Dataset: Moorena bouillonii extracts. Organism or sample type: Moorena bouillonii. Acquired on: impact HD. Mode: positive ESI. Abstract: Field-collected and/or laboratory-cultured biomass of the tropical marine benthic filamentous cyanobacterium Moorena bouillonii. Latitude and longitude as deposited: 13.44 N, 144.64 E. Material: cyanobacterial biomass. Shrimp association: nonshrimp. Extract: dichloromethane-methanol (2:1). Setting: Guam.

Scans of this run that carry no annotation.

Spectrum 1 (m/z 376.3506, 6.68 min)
strong (>30%): 180.1180 298.2996 376.3499
medium (5-30%): 110.0330 124.0499 178.1029 194.1349 296.2818 306.2696
weak (<5%): 123.0408 181.1202 307.2693

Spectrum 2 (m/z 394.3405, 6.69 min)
strong (>30%): 394.3406
medium (5-30%): 134.0719
weak (<5%): 135.0750 322.2438 323.2509 324.2541

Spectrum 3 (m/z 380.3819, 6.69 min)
strong (>30%): 298.2995
medium (5-30%): 299.3029 380.3817

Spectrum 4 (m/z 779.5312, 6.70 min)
strong (>30%): 495.2908 779.5313
medium (5-30%): 496.2936
weak (<5%): 311.2478 312.2523 497.2970 776.7270

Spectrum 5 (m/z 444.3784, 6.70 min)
strong (>30%): 256.2499 338.3327
medium (5-30%): 107.0214 112.0849 257.2536 339.3355 444.3788

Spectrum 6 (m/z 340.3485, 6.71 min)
strong (>30%): 340.3481
medium (5-30%): 256.2501
weak (<5%): 71.0522 88.0451 95.0558 97.0355 97.0707 100.0482 102.0628 105.0408 107.0565 111.0896 114.0641 116.0803 121.0747 135.0925 149.1094 169.9683 257.2533 296.3243 338.2829 338.3333

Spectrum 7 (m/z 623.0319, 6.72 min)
strong (>30%): 477.9857 540.0041 623.0316
medium (5-30%): 331.9452 351.9519 393.9648 413.9724 415.9659 455.9833 475.9907 541.0068 558.0146
weak (<5%): 289.9321 395.9610 457.9784

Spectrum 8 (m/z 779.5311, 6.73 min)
strong (>30%): 495.2896 779.5307
medium (5-30%): 496.2933
weak (<5%): 311.2482 497.2948

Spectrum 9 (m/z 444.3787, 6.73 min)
strong (>30%): 256.2502 338.3328
medium (5-30%): 107.0212 112.0850 257.2530 339.3361 444.3766
weak (<5%): 442.4337

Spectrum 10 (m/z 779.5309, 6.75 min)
strong (>30%): 495.2901 779.5305
medium (5-30%): 496.2934
weak (<5%): 311.2487 312.2518 497.2980

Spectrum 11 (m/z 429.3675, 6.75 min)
strong (>30%): 165.0699
medium (5-30%): 137.0725 149.0733 163.0906 166.0735 175.0910 177.0711 191.0876 205.1045 219.1212 429.3676
weak (<5%): 159.0956 177.1074 178.0743 187.0935 192.0913 201.1090 233.1387

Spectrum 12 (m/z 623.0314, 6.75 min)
strong (>30%): 540.0045 623.0318
medium (5-30%): 289.9314 331.9442 351.9528 393.9641 413.9714 415.9662 455.9836 475.9897 477.9861 541.0066 558.0148
weak (<5%): 457.9788

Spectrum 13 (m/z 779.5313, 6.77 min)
strong (>30%): 495.2897 779.5303
medium (5-30%): 496.2929
weak (<5%): 299.0506 311.2478 355.0615 356.0616 497.2970

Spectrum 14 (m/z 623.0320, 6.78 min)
strong (>30%): 540.0040 623.0311
medium (5-30%): 331.9451 351.9517 393.9643 413.9710 415.9664 455.9836 457.9785 475.9907 477.9856 541.0063 558.0151
weak (<5%): 269.9246 289.9312 478.9857

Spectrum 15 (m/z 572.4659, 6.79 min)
strong (>30%): 452.3481 453.3510
medium (5-30%): 147.0577 242.1026 424.3528 454.3551 570.5974
weak (<5%): 425.3552 570.4991

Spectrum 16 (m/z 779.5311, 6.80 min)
strong (>30%): 495.2901 779.5307
medium (5-30%): 496.2940
weak (<5%): 311.2473 355.0616 497.2963

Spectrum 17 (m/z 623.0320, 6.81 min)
strong (>30%): 540.0044 623.0311
medium (5-30%): 331.9449 351.9524 393.9644 413.9719 415.9666 455.9833 475.9900 477.9853 541.0063 558.0161
weak (<5%): 289.9327 290.9160 457.9789

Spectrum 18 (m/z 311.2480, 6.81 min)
strong (>30%): 69.0361 79.0220 81.0377 83.0539 93.0412 95.0555 97.0709 121.0742 135.0923 228.2166 311.2486
medium (5-30%): 91.0246 97.0350 100.0472 107.0571 109.0728 123.0539 142.0988 143.0616 145.0782 149.1103 268.2836

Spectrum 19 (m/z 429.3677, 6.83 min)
strong (>30%): 165.0699
medium (5-30%): 137.0726 149.0731 163.0900 166.0733 175.0917 177.0714 191.0880 205.1047 219.1214 429.3676
weak (<5%): 135.0563 139.0516 201.1092 233.1385

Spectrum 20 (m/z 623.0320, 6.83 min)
strong (>30%): 477.9857 540.0038 623.0319
medium (5-30%): 331.9447 351.9518 393.9644 413.9703 415.9675 455.9825 457.9797 475.9901 541.0071 558.0153
weak (<5%): 289.9311 353.9479

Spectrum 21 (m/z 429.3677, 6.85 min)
strong (>30%): 165.0697
medium (5-30%): 137.0719 149.0731 163.0903 166.0733 175.0918 177.0710 191.0879 205.1048 219.1213 429.3668
weak (<5%): 135.0560 173.1122 187.0931 201.1092 233.1382

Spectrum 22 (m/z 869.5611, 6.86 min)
strong (>30%): 533.2530 592.2677 593.2746 594.2768 869.5620
medium (5-30%): 534.2544 595.2833
weak (<5%): 117.0433 867.5499

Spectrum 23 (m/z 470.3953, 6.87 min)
strong (>30%): 364.3488 365.3534
medium (5-30%): 83.0534 95.0567 105.0417 107.0217 112.0845 135.0916 170.1326 282.2666 366.3584 437.3077 467.3815 468.3896 468.4510 470.3934
weak (<5%): 109.0724 121.0745 177.1417 198.1292 283.2674 428.3414

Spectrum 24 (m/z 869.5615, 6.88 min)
strong (>30%): 533.2535 592.2672 593.2747 594.2780 869.5609
medium (5-30%): 534.2573 595.2776
weak (<5%): 535.2546

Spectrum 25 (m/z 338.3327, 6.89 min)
strong (>30%): 256.2496 338.3332
medium (5-30%): 83.0556 107.0579 111.0883 114.0638 121.0751 149.1087 157.0801 257.2533 303.2972
weak (<5%): 69.0355 72.0103 86.0283 95.0555 100.0454 125.1097 135.0920 139.0892 225.1481 296.3185 336.2622

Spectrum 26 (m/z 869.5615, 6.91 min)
strong (>30%): 533.2533 592.2685 593.2751 594.2785 869.5609
medium (5-30%): 534.2570 595.2811
weak (<5%): 535.2568

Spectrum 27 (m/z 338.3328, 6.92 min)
strong (>30%): 256.2501
medium (5-30%): 83.0542 95.0550 97.0710 107.0562 109.0731 111.0544 135.0927 149.1068 257.2544 338.3326
weak (<5%): 81.0372 100.0461 121.0730 125.0706 128.0808 137.1075 139.0849 157.0770 258.2540 303.2930 336.2595

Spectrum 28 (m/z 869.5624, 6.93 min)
strong (>30%): 533.2535 592.2667 593.2751 594.2781 869.5607
medium (5-30%): 534.2549
weak (<5%): 591.2582 595.2797

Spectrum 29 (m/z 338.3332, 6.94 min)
strong (>30%): 256.2490
medium (5-30%): 81.0378 83.0528 95.0572 109.0741 121.0742 135.0925 257.2515 338.3319
weak (<5%): 69.0338 97.0389 97.0722 102.0614 111.0546 125.0700 142.1013 153.1040 157.0794 177.1429 303.2952 321.3073 336.2589

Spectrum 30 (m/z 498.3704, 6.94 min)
strong (>30%): 90.0603 117.0430 131.0597 394.3401
medium (5-30%): 91.0241 97.0720 105.0417 107.0207 119.0592 145.0791 167.0643 167.9715 181.0806 201.1460 216.0685 322.2447 388.2571 401.3075 495.3663 496.3868 496.4747 498.3777

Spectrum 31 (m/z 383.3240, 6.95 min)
strong (>30%): 383.3236
medium (5-30%): 95.0561 107.0568 109.0733 121.0396 121.0739 133.0773 135.0925 143.0620 149.0734 149.1085 159.0963 161.0736 163.0928 163.1271 175.0918 247.2270 248.2301 312.3155 313.3202 365.3111 381.3108

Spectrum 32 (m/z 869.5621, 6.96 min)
strong (>30%): 533.2515 592.2684 593.2747 594.2793 869.5613
medium (5-30%): 534.2560 595.2831
weak (<5%): 591.2615

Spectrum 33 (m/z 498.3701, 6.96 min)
strong (>30%): 90.0605 91.0240 117.0431 131.0612
medium (5-30%): 97.0708 105.0420 119.0596 123.0160 145.0747 149.1090 167.0617 185.1174 193.0818 201.1462 394.3402 401.3072 495.3964 495.4748 496.3044 496.3975 496.4642 498.3669

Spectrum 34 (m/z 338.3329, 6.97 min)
strong (>30%): 256.2500
medium (5-30%): 83.0534 95.0560 97.0728 109.0729 125.0709 135.0910 149.1122 257.2547 296.3221 338.3336
weak (<5%): 81.0369 88.0425 97.0334 111.0890 121.0760 128.0816 142.0982 167.1230 303.2912 321.3040

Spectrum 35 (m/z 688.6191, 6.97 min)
strong (>30%): 688.6187
medium (5-30%): 685.6665 686.6038 686.6750
weak (<5%): 105.0417 162.0708 163.0552 223.0462 225.1113 299.0493 330.3066 355.0638 398.2982 406.3170 600.5227 601.5181 602.5250 618.5382 685.5031 685.6066 686.4547 686.5211

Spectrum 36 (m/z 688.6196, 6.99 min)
strong (>30%): 688.6184
medium (5-30%): 685.6667 686.6050 686.6727
weak (<5%): 95.0569 162.0700 223.0490 299.0507 330.3100 355.0627 398.2971 406.3204 420.3322 422.3438 581.1535 583.1560 600.5294 601.5252 618.5377 685.4930 685.5652 686.5447

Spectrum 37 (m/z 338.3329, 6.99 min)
strong (>30%): 256.2499
medium (5-30%): 83.0540 97.0713 109.0734 111.0528 135.0920 257.2526 338.3331
weak (<5%): 88.0444 93.0409 100.0468 102.0644 111.0913 114.0647 121.0743 139.0878 149.1084 296.3250

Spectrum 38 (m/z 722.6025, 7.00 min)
strong (>30%): 722.6008
medium (5-30%): 104.0336 105.0410 719.5081 719.6516 720.5909 720.6589
weak (<5%): 95.0576 117.0429 121.0736 131.0615 163.0551 245.0869 259.0990 362.3369 573.2825 600.5264 601.5225 602.5255 719.5958 720.4406 720.7170

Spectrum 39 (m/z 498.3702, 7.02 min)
strong (>30%): 90.0608 117.0428 131.0610
medium (5-30%): 91.0234 97.0717 105.0413 107.0214 109.0713 118.0467 119.0596 145.0810 147.0933 167.0640 167.9726 181.0836 201.1466 221.0984 478.4910 495.3671 495.4639 496.3591 496.3915

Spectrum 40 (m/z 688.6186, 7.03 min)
strong (>30%): 688.6172
medium (5-30%): 299.0501 685.6640 686.6021
weak (<5%): 155.0275 223.0489 330.3014 355.0618 356.0620 398.2976 581.1524 582.1562 583.1514 600.5257 602.5271 618.5362 645.1566 685.4924 685.5948 686.4847 686.5363 686.6782

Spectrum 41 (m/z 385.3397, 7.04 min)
strong (>30%): 97.0350 109.0374 385.3392
medium (5-30%): 95.0567 109.0734 110.0398 121.0750 123.0545 133.0762 147.0943 149.1089 159.0945 163.0917 163.1266 367.3260 383.3245
weak (<5%): 81.0379 145.0784 161.1103 173.1120 227.1639 255.1972

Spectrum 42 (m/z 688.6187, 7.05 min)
strong (>30%): 688.6190
medium (5-30%): 223.0469 299.0517 355.0602 685.6717 686.6059 686.6733
weak (<5%): 105.0412 155.0286 225.0275 284.9973 356.0614 359.0182 406.3202 583.1535 600.5321 601.5259 618.5390 685.4435 685.4968 685.5999 686.5109

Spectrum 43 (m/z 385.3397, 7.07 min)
strong (>30%): 97.0353 109.0370 385.3397
medium (5-30%): 95.0556 107.0572 109.0734 110.0412 121.0752 123.0542 133.0767 145.0778 149.1103 159.0951 163.0901 173.1126 367.3277
weak (<5%): 81.0386 131.0602 147.0939 161.1111 177.1077 241.1806

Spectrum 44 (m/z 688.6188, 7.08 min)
strong (>30%): 688.6189
medium (5-30%): 223.0469 299.0503 355.0615 685.6681 686.6069
weak (<5%): 168.0381 225.0270 281.0399 284.9985 356.0611 406.3170 581.1593 583.1531 600.5231 601.5256 618.5347 685.4973 685.6003 686.4572 686.5192 686.6719

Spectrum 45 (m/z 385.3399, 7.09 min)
strong (>30%): 97.0354 109.0368 385.3388
medium (5-30%): 81.0375 95.0559 98.0389 109.0736 110.0402 121.0753 123.0542 135.0915 145.0780 147.0939 149.1094 159.0946 163.0897 177.1073 255.1972 367.3268
weak (<5%): 107.0572 163.1264 215.1620

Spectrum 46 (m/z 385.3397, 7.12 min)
strong (>30%): 97.0354 109.0370 385.3398
medium (5-30%): 95.0553 107.0568 109.0730 110.0406 123.0546 145.0793 159.0953 163.0899 367.3269
weak (<5%): 79.0220 81.0382 121.0747 123.0916 147.0934 149.1092 161.1127 173.1123 177.1064 199.1295

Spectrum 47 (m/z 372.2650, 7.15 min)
strong (>30%): 372.2647
medium (5-30%): 149.0064 162.0159
weak (<5%): 83.0525 97.0725 123.9964 147.9991 150.0140 163.0203 176.0323 190.0487 204.0659 218.0815 219.0895 232.0992 246.1167 260.1334 274.1523 288.1677 302.1805 316.1995 330.2138

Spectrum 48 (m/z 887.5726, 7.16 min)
strong (>30%): 591.2598 592.2637 609.2700 887.5703
medium (5-30%): 531.2394 549.2476 559.2318 593.2679 607.2555 608.2623 610.2737 611.2733 869.5585 870.5643 885.5582
weak (<5%): 532.2402 548.2404 550.2502 590.2498 651.3210

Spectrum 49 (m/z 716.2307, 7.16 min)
strong (>30%): 117.0443 497.2769 712.6954 713.5715 713.7013 714.5709 714.6414
medium (5-30%): 105.0419 119.0576 237.0650 284.9977 299.0492 355.0622 359.0178 371.0947 429.0837 436.3745 498.2783 629.5533 713.5139 713.6355 714.5152

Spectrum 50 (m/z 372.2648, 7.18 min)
strong (>30%): 372.2644
medium (5-30%): 149.0064 162.0157
weak (<5%): 107.0586 123.9948 135.0930 135.9987 147.9992 150.0134 163.0194 176.0322 189.0402 190.0473 204.0671 218.0826 232.1017 246.1161 260.1336 274.1529 302.1797 316.1982 370.2430

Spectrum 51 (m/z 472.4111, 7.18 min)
strong (>30%): 284.2830 366.3651
medium (5-30%): 107.0214 112.0848 285.2872 367.3670 470.3711 472.4109
weak (<5%): 368.3719

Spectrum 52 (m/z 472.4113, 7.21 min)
strong (>30%): 284.2826 366.3654
medium (5-30%): 107.0207 112.0840 285.2866 367.3680 472.4102
weak (<5%): 368.3745

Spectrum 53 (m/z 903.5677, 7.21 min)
strong (>30%): 625.2661 626.2687 903.5685
medium (5-30%): 503.2400 537.2473 538.2551 539.2581 565.2407 566.2445 581.2762 593.2399 607.2549 608.2590 623.2856 624.2568 627.2383 627.2775 659.2895 885.5556 886.5565 900.5919 901.5638

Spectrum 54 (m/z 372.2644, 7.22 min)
strong (>30%): 372.2649
medium (5-30%): 149.0064 150.0135 162.0152
weak (<5%): 121.0730 148.0026 161.1078 163.0192 164.0109 175.0226 176.0307 189.0435 190.0495 204.0683 218.0844 232.1006 246.1192 247.1204 260.1329 288.1674 302.1795 370.2459

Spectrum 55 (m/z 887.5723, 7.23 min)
strong (>30%): 591.2598 592.2628 609.2701
medium (5-30%): 531.2370 549.2473 559.2322 593.2645 608.2623 610.2733 869.5594 870.5636 885.5548 887.5708
weak (<5%): 532.2396 548.2400 550.2516 607.2556 611.2756

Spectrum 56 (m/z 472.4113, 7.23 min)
strong (>30%): 284.2826 366.3658
medium (5-30%): 107.0206 112.0844 285.2869 367.3692 472.4091
weak (<5%): 368.3735

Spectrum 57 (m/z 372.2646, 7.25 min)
strong (>30%): 372.2632
medium (5-30%): 149.0056 150.0135 162.0157
weak (<5%): 109.0731 176.0300 190.0530 284.9973 369.4209 370.2378

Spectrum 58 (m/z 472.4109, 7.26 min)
strong (>30%): 284.2831 366.3650
medium (5-30%): 107.0214 112.0846 285.2860 367.3686 472.4095
weak (<5%): 206.1356 368.3709

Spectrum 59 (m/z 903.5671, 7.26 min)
strong (>30%): 538.2547 565.2446 604.2682 625.2641 626.2673 901.5557 903.5644
medium (5-30%): 503.2429 531.2349 537.2487 539.2607 566.2462 581.2753 593.2446 605.2692 607.2512 623.2830 627.2675 659.2878 885.5560 886.5580 900.5594

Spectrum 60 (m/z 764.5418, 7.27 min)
strong (>30%): 90.0609 193.0829 761.5965 761.7010 762.6389 762.7092 764.5406
medium (5-30%): 95.0541 105.0423 117.0428 129.0464 131.0587 145.0800 162.0706 167.0644 207.0994 219.1018 241.1802 259.1945 760.7153 761.5297 762.5347

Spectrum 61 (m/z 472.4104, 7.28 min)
strong (>30%): 284.2831 366.3656
medium (5-30%): 107.0210 112.0844 285.2862 367.3698 472.4071
weak (<5%): 368.3714

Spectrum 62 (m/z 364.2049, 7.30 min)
strong (>30%): 167.9722 284.2823
medium (5-30%): 168.9745 169.9673 361.2678 362.2685 364.2032
weak (<5%): 121.0743 285.2859

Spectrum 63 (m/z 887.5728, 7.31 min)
strong (>30%): 591.2597 592.2634 609.2698
medium (5-30%): 531.2372 549.2469 559.2339 593.2652 608.2635 610.2747 869.5621 870.5649 887.5718
weak (<5%): 532.2410 548.2401 550.2515 560.2377 611.2773 885.5568
